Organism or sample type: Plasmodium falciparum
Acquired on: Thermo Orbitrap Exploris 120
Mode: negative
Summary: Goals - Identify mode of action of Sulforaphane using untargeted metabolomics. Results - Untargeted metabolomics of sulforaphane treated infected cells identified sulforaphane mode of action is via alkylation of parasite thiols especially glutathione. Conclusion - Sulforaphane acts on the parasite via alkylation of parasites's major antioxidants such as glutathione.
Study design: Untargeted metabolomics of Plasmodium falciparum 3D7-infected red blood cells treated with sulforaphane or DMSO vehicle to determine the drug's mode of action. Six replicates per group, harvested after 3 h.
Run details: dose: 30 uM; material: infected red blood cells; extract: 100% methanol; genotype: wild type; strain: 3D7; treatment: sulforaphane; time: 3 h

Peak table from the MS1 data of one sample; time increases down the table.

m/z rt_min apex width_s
79.609 11.35 7.5e4 16
300.049 11.35 6.7e4 23
597.387 11.36 6.6e5 23
248.984 11.36 5.9e5 11
174.041 11.36 5.2e5 13
435.227 11.36 4.5e5 17
212.962 11.36 2.7e5 10
79.387 11.36 2.7e5 17
611.403 11.36 2.4e5 21
478.090 11.36 2.0e5 8
334.034 11.36 1.9e5 10
222.968 11.36 1.7e5 16
215.038 11.36 1.6e5 24
939.643 11.36 1.4e5 15
323.054 11.36 1.2e5 7
210.932 11.36 1.1e5 15
452.134 11.36 1.0e5 11
471.263 11.36 1.0e5 20
144.030 11.36 9.2e4 19
215.056 11.36 9.1e4 20
219.051 11.36 8.7e4 22
319.007 11.36 8.7e4 24
598.093 11.36 7.5e4 5
473.085 11.36 7.2e4 5
659.114 11.36 6.6e4 6
211.001 11.38 5.2e5 14
358.036 11.38 3.2e5 11
129.019 11.38 2.6e5 24
142.051 11.38 2.4e5 34
157.051 11.38 2.0e5 36
197.093 11.38 1.4e5 26
328.169 11.38 1.3e5 19
246.978 11.38 1.1e5 12
458.092 11.38 1.1e5 12
557.248 11.38 1.0e5 11
384.098 11.38 9.4e4 15
463.214 11.38 6.9e4 5
220.971 11.39 4.2e5 15
422.215 11.39 3.8e5 23
171.832 11.39 3.2e5 12
273.073 11.39 2.2e5 15
159.066 11.39 1.7e5 34
239.077 11.39 1.7e5 18
248.054 11.39 1.6e5 16
492.065 11.39 1.2e5 8
379.083 11.39 1.0e5 10
317.076 11.39 9.9e4 5
305.249 11.39 9.5e4 44
307.061 11.39 8.3e4 14
382.094 11.39 7.2e4 7
132.900 11.41 5.2e5 4
470.083 11.41 3.1e5 8
208.935 11.41 2.6e5 17
377.086 11.41 2.4e5 11
166.833 11.41 2.0e5 10
99.926 11.41 1.6e5 14
415.112 11.41 1.2e5 7
367.065 11.41 1.2e5 11
196.065 11.41 1.2e5 14
365.002 11.41 1.1e5 6
215.092 11.41 1.1e5 25
789.141 11.41 1.0e5 8
326.961 11.41 1.0e5 7
122.025 11.41 9.8e4 47
956.693 11.41 9.6e4 17
225.986 11.41 9.0e4 6
632.173 11.41 8.9e4 47
969.705 11.41 8.0e4 16
402.987 11.41 7.3e4 5
543.233 11.41 7.1e4 6
649.376 11.41 7.0e4 21
324.052 11.42 5.9e5 24
196.811 11.42 5.7e5 5
177.845 11.42 3.6e5 4
179.842 11.42 3.1e5 6
203.799 11.42 2.6e5 4
313.081 11.42 2.2e5 10
92.928 11.42 2.2e5 16
228.965 11.42 1.9e5 8
351.070 11.42 1.8e5 12
127.051 11.42 1.3e5 10
303.049 11.42 1.1e5 4
436.230 11.42 1.0e5 18
174.828 11.42 9.7e4 15
323.059 11.42 9.3e4 18
718.481 11.42 9.2e4 13
213.077 11.42 9.2e4 24
277.217 11.42 9.1e4 25
171.002 11.42 8.3e4 7
149.045 11.42 7.9e4 11
230.962 11.42 7.6e4 4
283.228 11.42 6.5e4 47
495.042 11.44 5.3e5 8
105.019 11.44 2.5e5 25
301.065 11.44 2.2e5 6
116.035 11.44 2.1e5 29
94.925 11.44 2.1e5 16
88.004 11.44 2.0e5 22
170.082 11.44 1.8e5 35
437.224 11.44 1.5e5 20
201.077 11.44 1.3e5 26
387.240 11.44 1.0e5 22
158.082 11.44 7.9e4 23
267.072 11.46 6.4e5 15
491.309 11.46 5.4e5 37
78.959 11.46 4.5e5 4
239.140 11.46 1.8e5 46
304.061 11.46 1.2e5 25
325.125 11.46 1.1e5 5
517.024 11.46 1.0e5 7
215.129 11.46 7.4e4 16
93.020 11.46 7.3e4 6
188.072 11.46 7.2e4 16
313.238 11.46 6.9e4 26
87.009 11.47 4.8e5 43
136.863 11.47 3.3e5 17
131.035 11.47 3.3e5 28
238.108 11.47 3.1e5 26
146.065 11.47 2.3e5 10
168.836 11.47 2.0e5 23
598.391 11.47 1.7e5 18
457.248 11.47 1.5e5 11
320.052 11.47 1.3e5 9
132.026 11.47 1.2e5 6
96.972 11.47 9.1e4 10
315.096 11.47 8.8e4 7
307.166 11.47 8.0e4 26
622.106 11.47 7.5e4 4
119.035 11.49 3.8e5 32
75.009 11.49 3.7e5 40
326.026 11.49 3.3e5 7
132.033 11.49 2.9e5 12
628.056 11.49 2.5e5 11
173.082 11.49 2.3e5 31
401.006 11.49 2.2e5 12
172.830 11.49 1.9e5 19
203.020 11.49 1.6e5 10
215.026 11.49 1.5e5 11
647.065 11.49 1.4e5 8
229.108 11.49 1.3e5 18
518.272 11.49 1.3e5 4
162.982 11.49 1.2e5 15
227.093 11.49 1.1e5 18
380.014 11.49 9.8e4 20
474.147 11.49 9.2e4 9
382.984 11.49 8.8e4 9
421.006 11.49 7.4e4 6
187.098 11.50 4.1e5 35
191.020 11.50 3.9e5 32
177.040 11.50 2.7e5 25
372.115 11.50 1.7e5 8
173.829 11.50 1.4e5 30
181.839 11.50 1.0e5 5
233.067 11.50 7.4e4 24
380.987 11.52 2.2e5 13
133.027 11.52 1.4e5 12
221.082 11.52 1.3e5 47
262.042 11.52 1.3e5 10
274.105 11.52 1.2e5 16
82.954 11.52 1.2e5 15
91.030 11.52 7.6e4 16
241.181 11.52 7.5e4 35
481.046 11.52 7.5e4 5
270.252 11.52 6.9e4 26
585.075 11.52 6.6e4 5
591.344 11.52 6.6e4 8
161.045 11.53 4.3e5 44
170.833 11.53 3.4e5 19
158.847 11.53 3.0e5 5
456.066 11.53 2.6e5 8
143.035 11.53 2.5e5 35
113.024 11.53 2.3e5 18
187.061 11.53 2.2e5 23
114.020 11.53 2.0e5 23
265.148 11.53 1.3e5 22
201.113 11.53 1.1e5 26
247.040 11.53 1.1e5 8
163.840 11.53 1.0e5 5
74.962 11.53 1.0e5 12
149.009 11.53 8.9e4 37
300.081 11.53 8.6e4 12
174.829 11.53 7.9e4 10
243.087 11.53 7.2e4 8
810.535 11.55 5.1e5 11
147.030 11.55 4.5e5 22
193.035 11.55 3.7e5 16
189.040 11.55 2.9e5 25
339.015 11.55 1.5e5 9
285.271 11.55 1.0e5 15
199.134 11.55 9.6e4 19
309.171 11.55 9.5e4 41
610.114 11.55 8.6e4 9
299.259 11.55 8.5e4 47
99.045 11.55 7.0e4 12
357.141 11.55 6.8e4 17
115.004 11.56 5.0e5 12
178.051 11.56 4.0e5 24
478.048 11.56 3.8e5 9
171.832 11.56 3.5e5 12
133.014 11.56 2.2e5 16
312.094 11.56 1.8e5 13
185.082 11.56 1.5e5 21
238.128 11.56 1.4e5 33
144.067 11.56 1.3e5 43
99.009 11.56 1.0e5 54
209.013 11.56 9.7e4 12
85.029 11.56 8.9e4 56
382.011 11.56 8.4e4 15
213.186 11.56 8.0e4 38
265.068 11.56 7.9e4 5
416.190 11.56 7.8e4 12
302.534 11.56 7.5e4 12
103.040 11.56 7.4e4 26
72.993 11.56 6.9e4 11
189.989 11.58 6.3e5 12
419.116 11.58 3.1e5 14
71.014 11.58 2.5e5 21
442.069 11.58 2.1e5 9
345.008 11.58 1.8e5 8
214.036 11.58 1.6e5 9
416.057 11.58 1.5e5 9
477.075 11.58 1.4e5 11
102.020 11.58 1.4e5 19
500.030 11.58 1.1e5 10
185.118 11.58 1.0e5 36
390.071 11.58 9.5e4 8
328.059 11.58 9.3e4 29
251.989 11.58 9.2e4 12
207.051 11.58 8.7e4 21
633.068 11.58 8.3e4 7
484.188 11.58 8.0e4 13
269.929 11.58 7.8e4 7
479.072 11.58 7.4e4 9
318.997 11.58 6.9e4 6
347.005 11.58 6.7e4 8
196.811 11.59 6.0e5 6
729.521 11.59 5.5e5 10
587.231 11.59 5.3e5 10
132.900 11.59 5.0e5 4
179.842 11.59 4.1e5 6
177.845 11.59 3.9e5 6
137.892 11.59 3.7e5 4
743.537 11.59 3.3e5 12
203.799 11.59 2.8e5 6
278.981 11.59 2.3e5 6
191.986 11.59 2.2e5 11
535.290 11.59 2.0e5 8
155.866 11.59 1.3e5 9
757.552 11.59 1.2e5 15
138.890 11.59 9.9e4 6
172.842 11.59 8.7e4 4
548.312 11.59 8.2e4 6
547.317 11.59 7.3e4 10
211.971 11.61 2.9e5 10
309.032 11.61 2.9e5 9
331.014 11.61 2.5e5 11
464.051 11.61 1.4e5 9
414.042 11.61 1.2e5 7
91.040 11.61 1.1e5 46
502.059 11.61 1.1e5 9
198.077 11.61 1.0e5 35
311.223 11.61 7.8e4 36
270.216 11.61 7.3e4 49
499.057 11.61 7.0e4 12
483.185 11.62 3.6e5 14
596.118 11.62 1.1e5 8
213.968 11.62 9.9e4 12
114.056 11.62 7.9e4 23
260.026 11.62 7.8e4 7
267.233 11.62 7.6e4 25
321.130 11.62 7.3e4 11
441.098 11.62 7.1e4 7
259.816 11.64 1.5e5 7
486.033 11.64 1.0e5 9
202.036 11.64 8.4e4 7
110.025 11.64 7.9e4 38
388.972 11.64 6.5e4 5
257.819 11.65 4.1e5 6
255.822 11.65 3.8e5 5
154.012 11.65 2.7e5 9
298.247 11.65 1.5e5 39
189.005 11.65 1.2e5 6
199.098 11.65 9.7e4 35
287.082 11.65 9.4e4 16
90.028 11.65 8.9e4 13
129.092 11.65 6.6e4 21
116.929 11.67 3.1e5 7
93.021 11.67 8.3e4 16
194.005 11.68 2.3e5 6
286.066 11.68 2.0e5 7
209.070 11.68 1.9e5 14
308.048 11.68 1.3e5 5
259.976 11.68 1.2e5 7
369.022 11.68 8.8e4 10
214.049 11.70 1.6e5 13
257.240 11.70 1.2e5 72
330.030 11.70 1.0e5 5
168.991 11.70 7.6e4 13
288.075 11.70 7.0e4 17
311.110 11.71 5.3e5 6
299.202 11.71 7.7e4 20
287.078 11.71 6.6e4 19
166.054 11.73 6.0e5 35
123.902 11.73 4.2e5 13
307.115 11.73 2.4e5 11
258.992 11.73 2.2e5 7
308.061 11.73 1.9e5 15
87.045 11.73 1.3e5 55
370.061 11.73 7.4e4 15
305.011 11.73 6.8e4 7
285.082 11.74 3.8e5 6
113.036 11.74 3.3e5 10
193.021 11.74 2.2e5 7
153.028 11.74 2.2e5 9
298.985 11.74 1.7e5 7
364.957 11.74 1.4e5 8
125.900 11.74 1.3e5 21
291.057 11.74 1.2e5 9
392.043 11.74 1.2e5 11
334.126 11.74 1.1e5 11
371.131 11.74 9.3e4 8
470.921 11.74 7.2e4 6
583.383 11.76 2.3e5 7
251.065 11.76 1.9e5 10
809.551 11.76 1.6e5 9
404.949 11.76 1.0e5 7
203.067 11.76 8.9e4 12
548.312 11.76 7.8e4 7
357.029 11.76 6.9e4 12
154.062 11.77 4.3e5 19
730.524 11.77 1.4e5 13
294.047 11.77 9.8e4 6
230.086 11.79 2.9e5 15
166.984 11.79 1.8e5 25
802.512 11.79 1.6e5 11
169.098 11.79 9.7e4 32
338.011 11.79 8.9e4 7
316.029 11.79 7.9e4 5
443.975 11.79 6.7e4 7
391.285 11.79 6.7e4 29
171.041 11.81 2.1e5 11
211.034 11.81 1.3e5 11
233.078 11.81 1.1e5 15
378.004 11.81 8.4e4 6
233.015 11.81 7.8e4 8
273.008 11.81 6.6e4 10
576.344 11.82 5.1e5 10
134.895 11.82 2.9e5 6
195.906 11.82 2.8e5 5
795.434 11.82 1.7e5 6
189.052 11.82 6.8e4 12
324.995 11.84 1.1e5 10
742.500 11.84 8.9e4 22
124.007 11.85 1.3e5 14
180.004 11.85 1.1e5 12
281.031 11.85 8.9e4 8
487.996 11.85 6.7e4 6
73.029 11.87 3.1e5 40
303.013 11.87 2.1e5 9
399.250 11.87 1.3e5 22
282.157 11.87 1.0e5 11
283.256 11.87 8.5e4 25
143.916 11.87 8.2e4 5
267.958 11.88 6.6e5 13
346.977 11.88 2.5e5 10
161.994 11.88 2.5e5 13
452.941 11.88 2.5e5 7
386.969 11.88 2.5e5 9
492.934 11.88 2.2e5 10
229.012 11.88 1.6e5 14
598.898 11.88 1.5e5 9
637.924 11.88 1.1e5 6
75.278 11.88 1.0e5 17
571.952 11.88 9.4e4 6
509.978 11.88 9.4e4 7
531.960 11.88 9.2e4 7
281.953 11.88 7.9e4 10
466.014 11.88 7.4e4 7
201.986 11.90 5.2e5 13
558.905 11.90 2.8e5 8
103.004 11.90 2.2e5 26
664.870 11.90 1.5e5 8
96.977 11.90 9.7e4 28
235.121 11.90 7.5e4 34
466.414 11.90 7.0e4 7
307.951 11.91 6.5e5 13
322.045 11.91 6.5e5 11
519.396 11.91 1.1e5 7
486.410 11.91 9.1e4 7
433.428 11.91 7.4e4 7
611.888 11.91 6.7e4 5
413.915 11.93 5.2e5 12
373.922 11.93 4.7e5 12
426.904 11.93 2.2e5 7
532.869 11.93 1.9e5 8
499.883 11.93 1.5e5 7
572.378 11.93 1.5e5 5
347.943 11.93 1.2e5 11
305.087 11.93 1.2e5 17
539.392 11.93 9.9e4 7
